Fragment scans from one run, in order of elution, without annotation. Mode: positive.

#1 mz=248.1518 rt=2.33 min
225.090/1.000
248.151/0.906
229.201/0.288
155.118/0.205
226.096/0.141
119.051/0.140
211.071/0.078
240.143/0.078
156.120/0.072
120.058/0.071
230.207/0.065
118.087/0.063
218.138/0.055
113.114/0.047

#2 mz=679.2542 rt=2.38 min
365.138/1.000
337.106/0.461
366.139/0.368
338.111/0.099
322.148/0.044
365.055/0.042
339.107/0.037
622.013/0.034
367.155/0.033
518.023/0.032
259.040/0.029
439.063/0.028
535.599/0.028
314.175/0.027

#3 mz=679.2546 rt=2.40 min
365.136/1.000
337.104/0.528
366.140/0.336
338.107/0.138
326.084/0.046
665.300/0.044
407.012/0.042
479.025/0.042
407.232/0.041
605.285/0.041
570.803/0.039
133.049/0.037
517.177/0.037
583.915/0.037

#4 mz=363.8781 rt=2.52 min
86.095/1.000
321.195/0.438
110.066/0.363
334.189/0.294
243.100/0.247
244.052/0.240
195.113/0.233
221.942/0.233
300.159/0.233
220.156/0.226
223.153/0.205
312.197/0.205
207.016/0.199
251.105/0.199

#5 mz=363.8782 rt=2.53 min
265.127/1.000
245.140/0.949
110.067/0.931
312.190/0.897
328.200/0.587
254.088/0.535
109.097/0.517
156.073/0.517
180.113/0.517
131.067/0.500
325.232/0.500
321.189/0.483
359.019/0.483
86.096/0.466

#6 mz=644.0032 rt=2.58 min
483.131/1.000
141.001/0.872
329.154/0.846
334.786/0.820
160.118/0.795
392.813/0.795
578.176/0.795
272.212/0.744
431.868/0.718
641.343/0.718
150.063/0.692
321.157/0.667
369.143/0.667
400.952/0.667

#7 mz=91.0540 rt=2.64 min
91.054/1.000
88.005/0.124

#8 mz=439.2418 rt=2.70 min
292.200/1.000
204.100/0.880
439.246/0.552
147.043/0.454
293.207/0.312
201.060/0.233
119.047/0.173
222.128/0.164
437.197/0.161
343.138/0.155
422.156/0.145
275.172/0.136
291.065/0.136
107.053/0.132

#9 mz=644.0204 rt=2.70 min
230.158/1.000
213.122/0.818
343.085/0.728
548.903/0.728
263.134/0.705
268.086/0.682
363.856/0.682
435.088/0.682
240.848/0.659
304.171/0.659
390.010/0.659
471.285/0.659
497.014/0.659
337.101/0.614

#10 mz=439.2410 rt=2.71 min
292.202/1.000
204.101/0.799
147.043/0.636
439.242/0.610
422.155/0.366
201.054/0.289
275.168/0.195
206.115/0.187
293.207/0.152
148.047/0.147
274.188/0.144
202.056/0.128
229.046/0.115
128.072/0.110

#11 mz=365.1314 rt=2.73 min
365.135/1.000
169.138/0.042
341.977/0.038
355.701/0.035
163.078/0.031
202.084/0.030
267.064/0.028
345.174/0.027
199.082/0.026
256.992/0.026
86.098/0.025
315.078/0.025
292.963/0.024
235.107/0.023

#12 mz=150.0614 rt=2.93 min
105.034/1.000
150.063/0.705
106.035/0.178
103.041/0.147
88.081/0.140
104.009/0.089
119.020/0.089
131.995/0.085
99.004/0.074

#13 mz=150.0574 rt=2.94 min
105.033/1.000
122.015/0.489
146.026/0.152
132.102/0.129
99.003/0.124
126.968/0.118
128.016/0.118

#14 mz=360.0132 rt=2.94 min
163.075/1.000
199.186/0.223
303.184/0.172
201.094/0.136
277.093/0.117
245.036/0.107
296.135/0.100
209.106/0.097
131.064/0.094
145.045/0.094
336.893/0.094
271.098/0.091
136.050/0.087
227.161/0.087

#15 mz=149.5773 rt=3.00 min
105.033/1.000
137.023/0.158
86.992/0.147
143.975/0.147
131.017/0.141
106.051/0.098

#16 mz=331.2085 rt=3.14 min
331.208/1.000
149.059/0.936
329.190/0.132
150.061/0.108
105.032/0.038
106.034/0.028
315.122/0.028
121.030/0.022
110.075/0.018
94.891/0.017
182.050/0.016
280.969/0.016
177.142/0.015
207.128/0.015

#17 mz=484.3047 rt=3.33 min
466.299/1.000
215.024/0.885
438.294/0.770
149.037/0.754
230.123/0.738
369.715/0.689
324.961/0.656
156.075/0.639
216.092/0.639
240.014/0.607
389.103/0.590
416.914/0.590
427.932/0.590
318.184/0.573

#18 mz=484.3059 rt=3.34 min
484.301/1.000
337.114/0.175
86.096/0.151
110.069/0.104
438.292/0.103
156.074/0.098
423.908/0.096
83.060/0.077
466.292/0.069
457.766/0.064
379.083/0.055
186.135/0.053
250.253/0.051
263.154/0.051

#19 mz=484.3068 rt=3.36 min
484.302/1.000
337.105/0.133
466.297/0.103
156.073/0.098
383.469/0.085
172.061/0.074
439.295/0.074
215.023/0.068
405.684/0.068
289.929/0.066
268.086/0.065
181.104/0.063
338.076/0.063
141.127/0.059

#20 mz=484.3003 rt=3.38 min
484.303/1.000
337.104/0.281
110.071/0.197
86.097/0.099
156.076/0.086
409.063/0.082
152.121/0.073
373.191/0.069
426.494/0.067
458.255/0.067
464.095/0.067
164.075/0.065
279.900/0.065
181.083/0.063

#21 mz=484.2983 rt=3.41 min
484.301/1.000
438.294/0.238
338.108/0.193
156.079/0.168
466.289/0.163
337.126/0.144
420.294/0.122
481.255/0.110
390.214/0.108
378.891/0.105
312.035/0.102
337.091/0.097
357.047/0.097
392.008/0.097

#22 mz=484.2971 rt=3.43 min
484.297/1.000
110.071/0.137
156.080/0.134
338.109/0.134
337.105/0.132
466.282/0.101
199.013/0.069
458.532/0.065
413.227/0.064
199.030/0.062
149.058/0.060
160.980/0.060
309.092/0.058
396.208/0.058

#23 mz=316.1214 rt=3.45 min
149.060/1.000
105.033/0.157
150.061/0.104
95.048/0.017
301.030/0.015
237.056/0.013
84.957/0.013
194.949/0.013
109.057/0.012
213.130/0.012
255.095/0.012
161.059/0.012
230.999/0.012
97.099/0.011

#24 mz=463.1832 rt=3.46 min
463.190/1.000
197.001/0.122
404.292/0.099
239.009/0.082
105.033/0.075
195.023/0.071
380.163/0.069
461.261/0.062
173.102/0.060
360.014/0.060
403.173/0.060
293.078/0.056
382.020/0.056
231.043/0.054

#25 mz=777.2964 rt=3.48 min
463.184/1.000
464.187/0.444
337.102/0.159
385.047/0.088
604.647/0.088
669.140/0.088
682.006/0.088
357.984/0.079
413.090/0.077
486.417/0.077
554.039/0.077
619.583/0.077
178.056/0.068
178.995/0.068

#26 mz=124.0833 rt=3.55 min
124.087/1.000
82.928/0.087
84.956/0.055
100.940/0.048

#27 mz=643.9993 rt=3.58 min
641.357/1.000
197.012/0.821
331.965/0.714
365.991/0.643
193.865/0.607
246.866/0.553
339.155/0.553
391.100/0.553
83.021/0.535
357.203/0.535
101.105/0.500
216.073/0.500
248.126/0.500
477.437/0.500

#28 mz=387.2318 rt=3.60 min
387.234/1.000
385.283/0.183
352.753/0.148
217.010/0.106
245.942/0.106
171.977/0.100
261.294/0.100
263.089/0.100
171.114/0.096
250.099/0.093
258.013/0.090
117.964/0.087
209.095/0.084
214.174/0.084

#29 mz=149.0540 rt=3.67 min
105.033/1.000
133.054/0.222
80.992/0.204
125.041/0.130
104.987/0.123

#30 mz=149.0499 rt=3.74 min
105.033/1.000
106.036/0.063

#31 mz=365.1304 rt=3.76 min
365.136/1.000
320.931/0.037
311.896/0.030
139.090/0.028
245.203/0.027
324.132/0.026
338.267/0.024
119.083/0.023
152.986/0.023
187.060/0.023
243.104/0.023
334.102/0.023
208.100/0.021
238.978/0.021

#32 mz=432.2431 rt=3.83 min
432.242/1.000
304.121/0.241
416.238/0.150
132.016/0.139
351.659/0.136
240.100/0.133
293.211/0.129
158.028/0.122
231.021/0.122
333.683/0.122
120.064/0.116
121.107/0.109
141.986/0.109
169.113/0.109

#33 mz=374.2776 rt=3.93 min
355.262/1.000
356.263/0.348
374.274/0.141
247.167/0.086
159.115/0.082
213.169/0.082
161.137/0.072
171.116/0.068
145.100/0.066
241.190/0.060
149.057/0.054
119.088/0.053
313.217/0.053
173.127/0.052

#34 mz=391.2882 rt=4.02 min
355.262/1.000
356.266/0.448
373.277/0.375
245.154/0.144
337.254/0.144
319.241/0.124
374.276/0.118
349.000/0.109
145.100/0.098
171.114/0.094
238.177/0.090
159.112/0.087
185.132/0.087
148.127/0.083

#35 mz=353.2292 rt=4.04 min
353.228/1.000
119.087/0.079
351.213/0.079
114.069/0.066
239.180/0.066
338.945/0.062
349.015/0.062
351.122/0.062
88.906/0.060
202.155/0.060
220.164/0.060
315.144/0.060
325.261/0.060
166.127/0.056

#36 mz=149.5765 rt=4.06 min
105.033/1.000
132.002/0.254
119.019/0.222
129.074/0.178
106.036/0.173
146.030/0.141
130.966/0.135
133.049/0.135
99.042/0.108

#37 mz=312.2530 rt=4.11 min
149.060/1.000
312.254/0.280
105.034/0.086
128.107/0.064
287.042/0.059
197.009/0.055
114.130/0.050
138.039/0.048
165.010/0.047
154.133/0.045
170.105/0.043
200.129/0.043
241.041/0.043
256.858/0.043

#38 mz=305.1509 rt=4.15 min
305.154/1.000
245.133/0.273
243.147/0.257
98.976/0.182
81.070/0.176
176.079/0.166
303.167/0.157
233.088/0.144
177.011/0.135
117.987/0.122
247.168/0.122
225.070/0.119
242.132/0.113
150.135/0.100

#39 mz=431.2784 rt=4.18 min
431.281/1.000
407.065/0.134
177.017/0.131
414.234/0.131
414.293/0.131
138.054/0.125
429.230/0.125
193.993/0.122
225.930/0.116
155.111/0.104
356.136/0.104
229.034/0.098
244.041/0.098
398.960/0.098

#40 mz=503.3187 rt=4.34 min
503.320/1.000
337.109/0.107
405.209/0.107
438.044/0.098
459.155/0.098
298.259/0.096
256.939/0.093
175.131/0.085
427.128/0.085
101.096/0.082
463.009/0.082
322.377/0.076
341.084/0.076
197.021/0.074

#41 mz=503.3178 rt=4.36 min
503.322/1.000
464.187/0.146
495.686/0.097
198.020/0.092
285.062/0.090
335.136/0.082
212.754/0.079
446.275/0.079
178.149/0.074
308.141/0.074
154.114/0.072
260.138/0.072
345.202/0.069
467.177/0.069

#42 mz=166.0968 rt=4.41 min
166.097/1.000
84.959/0.688
124.088/0.635
162.011/0.206
143.993/0.173
125.078/0.169
125.988/0.143
164.074/0.136
120.980/0.123
146.029/0.090
133.015/0.086
142.965/0.086
148.086/0.083
82.025/0.080

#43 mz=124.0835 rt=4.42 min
124.086/1.000
115.942/0.064
83.975/0.055
113.962/0.048

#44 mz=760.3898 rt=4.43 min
352.105/1.000
190.050/0.500
162.056/0.437
208.061/0.398
334.091/0.179
724.356/0.140
335.090/0.126
191.048/0.111
445.230/0.101
207.924/0.099
316.085/0.094
353.104/0.089
280.862/0.087
300.966/0.085

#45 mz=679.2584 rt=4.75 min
365.138/1.000
337.107/0.750
366.136/0.162
338.106/0.097
190.163/0.090
158.151/0.078
509.003/0.078
421.223/0.073
398.982/0.065
281.086/0.061
664.458/0.061
665.359/0.059
265.154/0.055
336.964/0.055

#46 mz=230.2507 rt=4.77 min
230.249/1.000
97.993/0.192
226.096/0.110
179.056/0.088
176.963/0.076
78.008/0.070
98.977/0.070
218.074/0.070
174.064/0.067
192.888/0.061
207.108/0.058
187.021/0.052

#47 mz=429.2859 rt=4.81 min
429.284/1.000
386.113/0.138
95.085/0.122
135.028/0.095
174.102/0.086
205.021/0.086
315.111/0.083
268.921/0.076
159.116/0.073
240.040/0.073
351.042/0.070
375.953/0.070
411.233/0.070
413.294/0.070

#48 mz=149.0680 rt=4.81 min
105.034/1.000
132.082/0.100

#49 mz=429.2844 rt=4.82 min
429.285/1.000
414.324/0.156
145.100/0.137
413.302/0.126
149.060/0.112
198.022/0.105
199.149/0.105
98.989/0.080
352.970/0.078
83.052/0.076
184.907/0.073
418.212/0.071
257.191/0.069
386.137/0.069

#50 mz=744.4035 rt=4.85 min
208.061/1.000
162.054/0.952
352.104/0.952
190.049/0.673
353.103/0.314
163.057/0.275
334.088/0.236
352.044/0.159
356.089/0.126
711.110/0.117
158.993/0.110
510.498/0.110
578.897/0.104
262.073/0.100

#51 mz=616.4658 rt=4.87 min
616.470/1.000
245.936/0.688
540.001/0.599
243.945/0.570
599.447/0.519
478.000/0.445
455.990/0.416
393.972/0.412
212.915/0.393
558.021/0.393
247.937/0.386
274.931/0.368
227.931/0.323
248.915/0.305

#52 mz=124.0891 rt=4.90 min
124.088/1.000
81.073/0.055
105.041/0.046

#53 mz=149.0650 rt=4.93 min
105.033/1.000
122.024/0.138
132.006/0.087
106.035/0.078

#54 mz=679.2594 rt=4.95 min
365.138/1.000
337.109/0.339
338.111/0.283
366.141/0.242
367.144/0.064
216.015/0.062
245.162/0.061
424.027/0.053
513.451/0.053
666.117/0.053
333.114/0.051
583.363/0.051
329.219/0.049
496.241/0.049

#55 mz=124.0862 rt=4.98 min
124.090/1.000
83.060/0.143
80.049/0.075
94.914/0.070
99.947/0.068
83.107/0.054
101.942/0.054

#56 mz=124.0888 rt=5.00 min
124.088/1.000
124.040/0.096
123.087/0.052
123.116/0.050
123.054/0.035

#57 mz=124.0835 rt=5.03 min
124.087/1.000
79.055/0.101
84.962/0.051
99.947/0.035

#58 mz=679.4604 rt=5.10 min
679.467/1.000
365.139/0.699
337.107/0.315
366.140/0.185
338.107/0.089
447.298/0.046
461.137/0.045
519.278/0.043
337.066/0.041
429.249/0.041
663.105/0.038
581.662/0.037
533.206/0.034
196.145/0.033

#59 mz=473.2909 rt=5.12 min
473.293/1.000
413.269/0.182
189.073/0.131
373.126/0.131
394.048/0.124
282.900/0.117
413.227/0.100
391.203/0.089
400.980/0.089
411.242/0.086
447.240/0.086
217.100/0.082
353.067/0.082
381.669/0.082

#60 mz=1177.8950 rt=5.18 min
357.281/1.000
785.598/0.281
358.285/0.261
786.601/0.153
375.291/0.099
787.606/0.040
339.270/0.035
359.287/0.034
275.202/0.024
376.294/0.023
195.139/0.018
175.149/0.017
215.180/0.017
393.304/0.016

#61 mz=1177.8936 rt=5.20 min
357.281/1.000
785.598/0.298
358.284/0.247
786.601/0.158
375.291/0.102
787.605/0.042
359.287/0.034
339.269/0.033
376.295/0.026
275.202/0.021
215.180/0.019
749.577/0.018
195.139/0.018
175.149/0.017

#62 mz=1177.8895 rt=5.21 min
357.280/1.000
785.596/0.409
358.283/0.289
786.600/0.199
375.291/0.117
787.607/0.045
359.284/0.036
376.292/0.031
749.577/0.028
339.268/0.027
175.148/0.023
393.307/0.020
767.587/0.019
229.196/0.017

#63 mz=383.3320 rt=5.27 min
383.336/1.000
189.164/0.158
135.118/0.140
161.131/0.135
381.256/0.135
137.129/0.126
201.167/0.124
173.135/0.103
365.326/0.101
381.124/0.096
159.116/0.092
145.106/0.087
308.200/0.085
326.993/0.085

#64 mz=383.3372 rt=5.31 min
381.248/1.000
133.102/0.594
109.100/0.563
287.240/0.542
116.998/0.500
333.988/0.479
149.042/0.448
273.227/0.437
381.124/0.417
149.134/0.406
361.028/0.344
86.100/0.333
151.140/0.333
119.085/0.312

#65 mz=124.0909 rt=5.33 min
124.086/1.000
123.095/0.043
123.054/0.034

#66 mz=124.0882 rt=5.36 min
124.087/1.000
84.049/0.077
83.895/0.059
83.059/0.049

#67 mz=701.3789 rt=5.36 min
701.387/1.000
184.071/0.233
539.317/0.211
326.061/0.143
266.968/0.106
540.325/0.087
314.857/0.084
645.313/0.084
541.284/0.081
644.007/0.081
381.305/0.075
195.048/0.071
476.059/0.071
164.024/0.068

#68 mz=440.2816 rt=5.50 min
299.258/1.000
379.225/0.229
385.306/0.164
283.179/0.154
403.322/0.147
440.280/0.119
147.115/0.109
281.144/0.109
111.105/0.106
337.132/0.106
273.247/0.102
383.337/0.099
384.337/0.089
233.075/0.085

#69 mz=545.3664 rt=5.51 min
545.371/1.000
482.035/0.136
237.109/0.122
330.981/0.116
337.108/0.113
309.934/0.103
428.928/0.103
434.812/0.089
445.008/0.086
453.253/0.086
246.946/0.083
360.903/0.079
507.049/0.079
319.779/0.076

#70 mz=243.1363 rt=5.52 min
243.135/1.000
177.018/0.106
173.014/0.103
170.106/0.100
230.970/0.086
241.121/0.083
183.087/0.080
213.069/0.080
158.985/0.074
202.124/0.071
97.995/0.065
153.068/0.059
153.091/0.053
224.071/0.047

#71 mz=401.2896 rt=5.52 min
401.289/1.000
399.309/0.177
115.092/0.098
399.197/0.088
215.022/0.079
337.723/0.079
391.986/0.079
81.072/0.074
133.061/0.074
133.098/0.074
215.180/0.074
259.059/0.074
267.124/0.074
197.003/0.072

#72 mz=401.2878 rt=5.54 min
401.293/1.000
399.303/0.116
367.011/0.089
109.104/0.074
383.338/0.059
399.763/0.053
382.022/0.050
399.111/0.050
345.962/0.048
382.298/0.048
399.196/0.047
287.320/0.044
309.083/0.044
347.070/0.044

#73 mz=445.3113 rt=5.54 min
137.054/1.000
274.039/0.971
423.028/0.971
410.357/0.914
95.085/0.828
164.072/0.828
349.157/0.828
179.905/0.771
158.991/0.714
206.123/0.714
202.958/0.686
409.898/0.686
165.068/0.657
274.950/0.657

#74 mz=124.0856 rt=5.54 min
124.087/1.000
83.061/0.076
107.063/0.061
112.040/0.041

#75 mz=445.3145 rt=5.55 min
445.315/1.000
337.103/0.150
443.347/0.136
387.018/0.100
407.054/0.083
315.007/0.081
443.314/0.079
443.270/0.076
109.094/0.071
391.186/0.071
411.257/0.071
411.718/0.071
364.091/0.069
398.830/0.069

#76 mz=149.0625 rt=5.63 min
149.059/1.000
105.032/0.186
134.040/0.040
106.037/0.030
106.049/0.024

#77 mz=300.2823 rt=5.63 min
282.280/1.000
284.292/0.184
252.271/0.151
283.277/0.144
264.269/0.090
254.290/0.048
211.205/0.034
97.103/0.033
278.050/0.032
114.029/0.029
265.279/0.028
189.162/0.026
83.051/0.025
142.163/0.025

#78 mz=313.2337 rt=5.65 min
149.060/1.000
105.034/0.143
150.062/0.098
311.152/0.062
271.112/0.030
267.024/0.029
109.098/0.027
188.036/0.025
275.162/0.025
223.158/0.024
160.004/0.023
232.093/0.023
106.036/0.023
293.173/0.023

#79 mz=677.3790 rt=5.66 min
365.136/1.000
337.105/0.395
366.143/0.228
677.370/0.131
338.108/0.084
133.102/0.064
462.098/0.064
125.035/0.062
242.000/0.062
218.168/0.061
141.978/0.059
298.111/0.059
179.004/0.056
358.042/0.056

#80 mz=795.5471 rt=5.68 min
795.552/1.000
515.367/0.040
419.048/0.038
633.109/0.036
270.923/0.035
741.503/0.035
313.985/0.032
192.907/0.031
274.928/0.031
726.150/0.031
768.024/0.031
793.401/0.031
412.870/0.030
494.954/0.030

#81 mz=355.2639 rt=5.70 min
145.100/1.000
229.160/0.977
121.101/0.644
159.116/0.586
173.132/0.575
185.134/0.575
261.184/0.552
195.138/0.495
105.072/0.483
129.067/0.483
165.093/0.437
337.260/0.437
101.062/0.402
147.114/0.402

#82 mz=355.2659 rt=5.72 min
355.269/1.000
147.117/0.163
145.104/0.142
353.291/0.136
137.078/0.130
173.130/0.130
353.269/0.130
261.183/0.124
146.108/0.121
159.121/0.104
273.139/0.101
179.111/0.089
157.097/0.083
347.705/0.083

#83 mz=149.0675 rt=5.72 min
105.034/1.000
130.087/0.377
111.926/0.208
77.040/0.185
131.929/0.154

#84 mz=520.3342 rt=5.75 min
184.075/1.000
482.159/0.137
185.082/0.124
503.358/0.118
334.243/0.111
446.258/0.108
488.051/0.096
125.005/0.089
197.049/0.089
209.936/0.089
143.052/0.086
297.039/0.086
179.015/0.083
338.184/0.083

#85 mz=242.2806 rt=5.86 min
85.104/1.000
220.011/0.829
86.103/0.780
111.116/0.731
202.969/0.731
163.098/0.683
203.004/0.683
125.134/0.610
213.111/0.585
220.107/0.585
160.098/0.488
199.110/0.488
183.076/0.439
164.036/0.390

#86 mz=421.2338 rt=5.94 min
421.238/1.000
321.144/0.154
252.270/0.124
181.108/0.089
221.051/0.075
306.097/0.075
369.158/0.068
337.202/0.065
228.065/0.063
85.034/0.061
147.118/0.061
180.024/0.061
118.920/0.058
146.980/0.058

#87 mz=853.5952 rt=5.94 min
853.591/1.000
163.037/0.081
462.243/0.081
840.285/0.069
451.227/0.065
730.144/0.060
811.021/0.060
808.164/0.057
354.958/0.055
372.193/0.055
524.977/0.055
699.521/0.055
467.111/0.053
482.767/0.053

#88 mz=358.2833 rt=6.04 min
163.077/1.000
358.286/0.523
195.140/0.315
193.116/0.269
321.241/0.188
189.163/0.168
109.067/0.162
121.107/0.162
183.007/0.162
282.260/0.162
293.041/0.157
107.971/0.152
163.043/0.152
213.163/0.152

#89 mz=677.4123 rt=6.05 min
677.414/1.000
365.137/0.969
337.108/0.729
366.138/0.217
338.108/0.184
675.402/0.140
631.430/0.114
365.084/0.088
675.467/0.085
309.130/0.074
352.105/0.072
198.929/0.070
153.092/0.066
437.185/0.066

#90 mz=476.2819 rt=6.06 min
476.281/1.000
433.234/0.556
434.235/0.163
473.323/0.150
173.083/0.105
398.874/0.101
455.342/0.098
177.967/0.095
458.289/0.095
120.083/0.091
266.098/0.091
195.006/0.088
227.182/0.088
202.020/0.085

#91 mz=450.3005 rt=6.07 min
450.304/1.000
313.275/0.696
282.288/0.235
98.985/0.176
436.277/0.149
447.294/0.128
448.285/0.125
155.010/0.110
245.082/0.101
97.104/0.095
362.255/0.095
448.245/0.095
142.025/0.089
163.110/0.086

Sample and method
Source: Homo sapiens
Mass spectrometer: impact
Time: day 24
Extract: ethanol-water (9:1)
Material: feces
Method: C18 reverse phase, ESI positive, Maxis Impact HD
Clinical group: healthy
Title: Malawi Legume Study
Accession: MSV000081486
